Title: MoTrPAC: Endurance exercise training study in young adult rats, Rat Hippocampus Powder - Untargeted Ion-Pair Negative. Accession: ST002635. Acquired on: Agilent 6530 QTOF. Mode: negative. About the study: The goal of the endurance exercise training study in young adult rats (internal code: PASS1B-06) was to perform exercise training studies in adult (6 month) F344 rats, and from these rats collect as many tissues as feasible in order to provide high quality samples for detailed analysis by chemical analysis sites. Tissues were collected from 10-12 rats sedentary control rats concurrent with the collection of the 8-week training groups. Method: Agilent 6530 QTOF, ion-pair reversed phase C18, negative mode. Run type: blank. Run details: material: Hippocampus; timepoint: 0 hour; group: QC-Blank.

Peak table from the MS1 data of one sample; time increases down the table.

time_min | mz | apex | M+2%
3.38 | 816.837 | 6.2e2 | -
3.40 | 647.896 | 8.6e2 | -
3.40 | 605.913 | 8.0e2 | -
3.43 | 718.915 | 7.9e2 | -
3.43 | 525.894 | 6.6e2 | -
3.45 | 618.934 | 1.0e3 | -
3.45 | 693.927 | 7.7e2 | -
3.45 | 716.939 | 7.3e2 | -
3.45 | 435.965 | 7.2e2 | -
3.47 | 687.909 | 1.2e3 | -
3.47 | 575.947 | 6.8e2 | -
3.48 | 658.942 | 1.1e3 | -
3.48 | 650.931 | 8.4e2 | -
3.48 | 518.954 | 6.9e2 | -
3.48 | 440.968 | 6.9e2 | -
3.48 | 776.920 | 6.6e2 | -
3.48 | 594.940 | 6.3e2 | -
3.50 | 59.014 | 1.1e3 | -
3.50 | 552.883 | 1.1e3 | -
3.50 | 610.907 | 9.0e2 | -
3.50 | 634.880 | 8.0e2 | -
3.50 | 965.999 | 7.0e2 | -
3.50 | 614.984 | 6.7e2 | -
3.52 | 516.954 | 1.8e3 | -
3.52 | 656.956 | 1.3e3 | -
3.52 | 492.946 | 9.1e2 | -
3.52 | 628.874 | 7.6e2 | -
3.52 | 762.961 | 7.0e2 | -
3.53 | 511.951 | 1.3e3 | -
3.53 | 640.959 | 8.2e2 | -
3.53 | 716.927 | 7.3e2 | -
3.53 | 813.888 | 7.2e2 | -
3.53 | 630.860 | 6.9e2 | -
3.53 | 834.909 | 6.9e2 | -
3.55 | 482.982 | 6.8e2 | -
3.55 | 792.896 | 6.5e2 | -
3.55 | 816.920 | 6.4e2 | -
3.57 | 416.980 | 9.1e2 | -
3.57 | 636.878 | 9.0e2 | -
3.58 | 694.918 | 1.1e3 | -
